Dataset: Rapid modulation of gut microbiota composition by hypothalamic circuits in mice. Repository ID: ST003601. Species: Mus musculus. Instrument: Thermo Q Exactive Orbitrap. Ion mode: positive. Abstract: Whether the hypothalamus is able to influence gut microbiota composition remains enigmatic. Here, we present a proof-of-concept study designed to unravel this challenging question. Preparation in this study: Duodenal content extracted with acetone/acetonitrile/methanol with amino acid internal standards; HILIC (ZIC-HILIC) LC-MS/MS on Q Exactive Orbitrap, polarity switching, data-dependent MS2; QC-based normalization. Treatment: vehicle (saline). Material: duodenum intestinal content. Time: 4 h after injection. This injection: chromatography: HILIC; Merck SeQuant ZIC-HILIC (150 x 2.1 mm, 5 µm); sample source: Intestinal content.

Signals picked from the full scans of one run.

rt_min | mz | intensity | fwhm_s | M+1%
14.33 | 192.1083 | 5.0e4 | 48 | -
14.33 | 174.1123 | 4.8e4 | 32 | -
14.38 | 269.1605 | 5.9e5 | 13 | -
14.38 | 114.0995 | 3.5e5 | 83 | -
14.38 | 533.3271 | 1.7e5 | 35 | -
14.38 | 352.2956 | 1.6e5 | 29 | -
14.38 | 156.0768 | 1.4e5 | 90 | -
14.38 | 156.1383 | 1.1e5 | 58 | -
14.38 | 112.0759 | 7.8e4 | 74 | -
14.38 | 425.3367 | 7.1e4 | 134 | -
14.38 | 330.2788 | 6.6e4 | 48 | -
14.38 | 385.2553 | 6.4e4 | 42 | -
14.38 | 80.9479 | 6.2e4 | 42 | -
14.38 | 115.0502 | 6.1e4 | 51 | -
14.38 | 264.1202 | 5.9e4 | 13 | -
14.38 | 119.0162 | 5.8e4 | 19 | -
14.38 | 213.1232 | 5.6e4 | 48 | -
14.38 | 238.0993 | 5.2e4 | 29 | -
14.38 | 158.0679 | 4.5e4 | 13 | -
14.44 | 81.0422 | 1.4e5 | 23 | -
14.44 | 115.0726 | 1.2e5 | 74 | -
14.44 | 81.0473 | 1.1e5 | 26 | -
14.44 | 124.0868 | 4.1e4 | 26 | -
14.49 | 225.1230 | 1.2e5 | 19 | -
14.49 | 759.5709 | 8.9e4 | 102 | -
14.55 | 184.0801 | 1.1e6 | 22 | -
14.55 | 184.0845 | 8.4e5 | 16 | -
14.55 | 184.1409 | 6.6e5 | 19 | -
14.55 | 184.0045 | 4.9e5 | 10 | -
14.55 | 367.1609 | 2.7e5 | 13 | -
14.55 | 117.0658 | 2.2e5 | 25 | -
14.55 | 394.0989 | 1.7e5 | 22 | -
14.55 | 184.0512 | 1.4e5 | 16 | -
14.55 | 224.0274 | 1.1e5 | 22 | -
14.55 | 71.0722 | 9.2e4 | 10 | -
14.55 | 770.8479 | 7.3e4 | 19 | -
14.55 | 63.0636 | 7.0e4 | 32 | -
14.55 | 166.0975 | 6.8e4 | 131 | -
14.55 | 99.0553 | 6.6e4 | 154 | -
14.55 | 168.1131 | 4.5e4 | 51 | -
14.55 | 168.0656 | 4.3e4 | 45 | -
14.60 | 185.0708 | 1.3e6 | 19 | -
14.60 | 124.9998 | 1.0e6 | 16 | -
14.60 | 222.0291 | 8.2e5 | 22 | -
14.60 | 131.0815 | 3.6e5 | 22 | -
14.60 | 733.2723 | 3.6e5 | 9 | -
14.60 | 302.5655 | 2.9e5 | 19 | -
14.60 | 166.0263 | 2.8e5 | 19 | -
14.60 | 641.7386 | 2.0e5 | 13 | -
14.60 | 469.6631 | 1.9e5 | 16 | -
14.60 | 561.1967 | 1.8e5 | 19 | -
14.60 | 485.6322 | 1.7e5 | 16 | -
14.60 | 91.7834 | 1.5e5 | 16 | -
14.60 | 283.9979 | 1.4e5 | 19 | -
14.60 | 550.7070 | 1.2e5 | 13 | -
14.60 | 140.0107 | 1.1e5 | 19 | -
14.60 | 80.9729 | 1.0e5 | 16 | -
14.60 | 577.1643 | 8.9e4 | 13 | -
14.60 | 652.7287 | 7.2e4 | 16 | -
14.60 | 199.1803 | 6.2e4 | 112 | -
14.60 | 406.2946 | 5.7e4 | 96 | -
14.60 | 179.1179 | 5.6e4 | 125 | -
14.60 | 172.0968 | 5.5e4 | 96 | -
14.65 | 184.0573 | 2.5e5 | 19 | -
14.65 | 83.0405 | 2.1e5 | 38 | -
14.65 | 184.0420 | 1.3e5 | 16 | -
14.65 | 184.1074 | 8.5e4 | 38 | -
14.65 | 114.0516 | 8.2e4 | 61 | -
14.65 | 85.0671 | 8.0e4 | 25 | -
14.65 | 378.1301 | 4.3e4 | 16 | -
14.70 | 297.1320 | 1.8e6 | 25 | 9
14.70 | 389.1209 | 1.2e6 | 25 | -
14.70 | 114.0621 | 1.1e6 | 32 | 6
14.70 | 278.1604 | 3.3e5 | 13 | -
14.70 | 572.1876 | 2.7e5 | 22 | -
14.70 | 184.0548 | 2.3e5 | 22 | -
14.70 | 480.6545 | 1.0e5 | 19 | -
14.70 | 786.5980 | 9.6e4 | 38 | -
14.70 | 184.0948 | 9.2e4 | 19 | -
14.70 | 95.0563 | 4.9e4 | 38 | -
14.70 | 331.2833 | 4.6e4 | 26 | -
14.76 | 297.5883 | 1.0e5 | 19 | -
14.76 | 409.3140 | 6.9e4 | 112 | -
14.76 | 405.0930 | 6.9e4 | 19 | -
14.81 | 269.1605 | 9.0e5 | 13 | -
14.81 | 87.0553 | 3.9e4 | 38 | -
14.86 | 255.1450 | 1.8e6 | 13 | 12
14.86 | 136.0482 | 6.3e5 | 19 | -
14.86 | 198.1235 | 1.3e5 | 16 | -
14.86 | 460.2330 | 5.4e4 | 13 | -
14.92 | 322.1871 | 7.7e5 | 16 | 16
14.92 | 356.1925 | 4.0e5 | 13 | -
14.92 | 331.2337 | 3.5e5 | 13 | -
14.92 | 161.1001 | 5.0e4 | 54 | -
14.97 | 374.2394 | 6.4e5 | 13 | -
14.97 | 395.2286 | 5.0e5 | 13 | -
14.97 | 365.2180 | 2.8e5 | 13 | -
14.97 | 634.3230 | 1.9e5 | 16 | -
14.97 | 359.2394 | 1.2e5 | 16 | -
14.97 | 357.2491 | 5.8e4 | 32 | -
14.97 | 787.6020 | 4.4e4 | 25 | -
15.02 | 100.0757 | 1.9e6 | 67 | -
15.02 | 457.2402 | 3.6e5 | 13 | -
15.02 | 114.0910 | 1.3e5 | 26 | -
15.02 | 465.1066 | 8.3e4 | 22 | -
15.02 | 164.1071 | 5.3e4 | 22 | -
15.02 | 124.0873 | 4.8e4 | 25 | -
15.02 | 105.1104 | 4.6e4 | 19 | -
15.02 | 252.1441 | 3.8e4 | 29 | -
15.07 | 144.9822 | 1.1e6 | 160 | 6
15.07 | 262.0504 | 9.9e5 | 13 | -
15.07 | 160.0968 | 5.9e5 | 86 | -
15.07 | 67.0418 | 5.1e5 | 42 | -
15.07 | 83.0579 | 4.6e5 | 29 | -
15.07 | 133.0277 | 3.8e5 | 10 | -
15.07 | 157.0608 | 3.4e5 | 22 | -
15.07 | 248.0215 | 3.4e5 | 10 | -
15.07 | 169.0608 | 2.5e5 | 35 | -
15.07 | 412.1129 | 2.2e5 | 19 | -
15.07 | 252.9770 | 2.2e5 | 13 | -
15.07 | 83.0398 | 1.8e5 | 102 | -
15.07 | 137.9832 | 1.7e5 | 19 | -
15.07 | 114.0758 | 1.4e5 | 29 | -
15.13 | 74.0601 | 1.2e6 | 32 | -
15.13 | 304.0225 | 3.8e5 | 22 | -
15.13 | 197.1033 | 1.7e5 | 13 | -
15.13 | 389.2344 | 1.5e5 | 22 | 56
15.13 | 432.2807 | 1.2e5 | 48 | -
15.13 | 194.0483 | 9.9e4 | 29 | -
15.13 | 171.0764 | 8.3e4 | 163 | -
15.13 | 257.9323 | 7.4e4 | 16 | -
15.13 | 118.0905 | 5.9e4 | 32 | -
15.13 | 199.1077 | 5.0e4 | 54 | -
15.13 | 154.9901 | 4.7e4 | 54 | -
15.13 | 72.0445 | 4.6e4 | 102 | -
15.18 | 74.0965 | 1.7e6 | 73 | -
15.18 | 114.0625 | 1.0e6 | 57 | -
15.18 | 294.1810 | 7.7e5 | 13 | 13
15.18 | 142.9385 | 2.3e5 | 26 | -
15.18 | 361.2443 | 1.9e5 | 16 | -
15.18 | 317.2183 | 1.6e5 | 10 | -
15.18 | 133.0799 | 9.1e4 | 57 | -
15.18 | 154.0721 | 7.6e4 | 29 | -
15.18 | 568.3077 | 5.4e4 | 13 | -
15.18 | 503.5009 | 5.3e4 | 93 | -
15.18 | 86.0236 | 4.9e4 | 137 | -
15.18 | 134.1086 | 4.1e4 | 19 | -
15.18 | 89.0791 | 3.7e4 | 26 | -
15.23 | 345.2493 | 1.7e5 | 19 | -
15.23 | 183.9651 | 9.2e4 | 35 | -
15.23 | 227.1136 | 8.8e4 | 29 | -
15.23 | 308.0911 | 3.6e4 | 26 | -
15.29 | 326.0041 | 7.3e4 | 29 | -
15.34 | 240.1705 | 1.5e6 | 13 | 14
15.34 | 319.1398 | 1.4e6 | 16 | 12
15.34 | 188.1393 | 2.1e5 | 16 | -
15.34 | 326.1820 | 2.1e5 | 13 | -
15.34 | 447.0675 | 7.6e4 | 16 | -
15.34 | 397.2188 | 5.8e4 | 13 | -
15.34 | 164.9205 | 5.3e4 | 35 | -
15.34 | 213.1234 | 4.9e4 | 51 | -
15.34 | 228.1340 | 4.8e4 | 22 | -
15.34 | 134.0269 | 3.7e4 | 38 | -
15.34 | 118.1217 | 3.7e4 | 32 | -
15.39 | 288.2027 | 9.0e5 | 32 | -
15.39 | 88.0757 | 8.0e5 | 61 | -
15.39 | 331.2337 | 3.2e5 | 19 | -
15.39 | 154.0498 | 3.5e4 | 45 | -
15.45 | 200.1030 | 8.6e4 | 22 | -
15.45 | 183.9886 | 5.5e4 | 74 | -
15.50 | 292.2016 | 1.7e6 | 13 | 14
15.50 | 79.9898 | 7.6e5 | 54 | -
15.50 | 389.2499 | 1.5e5 | 16 | -
15.50 | 359.2397 | 1.4e5 | 19 | -
15.55 | 260.1967 | 1.6e6 | 16 | 11
15.55 | 122.0844 | 1.3e6 | 16 | -
15.55 | 347.2286 | 2.5e5 | 13 | -
15.55 | 289.2062 | 9.8e4 | 32 | -
15.55 | 110.0590 | 9.3e4 | 122 | -
15.55 | 348.0699 | 6.1e4 | 83 | -
15.55 | 291.0326 | 5.5e4 | 41 | -
15.55 | 374.2393 | 5.2e4 | 32 | -
15.55 | 92.0369 | 5.2e4 | 26 | -
15.55 | 81.0481 | 4.4e4 | 45 | -
15.55 | 267.1716 | 3.8e4 | 16 | -
15.55 | 239.1487 | 3.4e4 | 45 | -
15.55 | 103.9553 | 3.3e4 | 29 | -
15.61 | 442.2770 | 1.0e5 | 13 | -
15.61 | 152.0360 | 7.8e4 | 54 | -
15.61 | 723.8562 | 7.6e4 | 13 | -
15.61 | 142.9480 | 6.1e4 | 42 | -
15.61 | 123.9408 | 5.7e4 | 48 | -
15.61 | 176.0918 | 4.5e4 | 54 | -
15.61 | 192.9443 | 3.8e4 | 22 | -
15.61 | 144.1384 | 3.8e4 | 22 | -
15.66 | 121.0840 | 8.5e4 | 26 | -
15.66 | 295.2264 | 4.8e4 | 70 | -
15.66 | 183.0844 | 4.3e4 | 67 | -
15.66 | 114.0425 | 3.4e4 | 16 | -
15.71 | 107.9669 | 2.2e5 | 51 | -
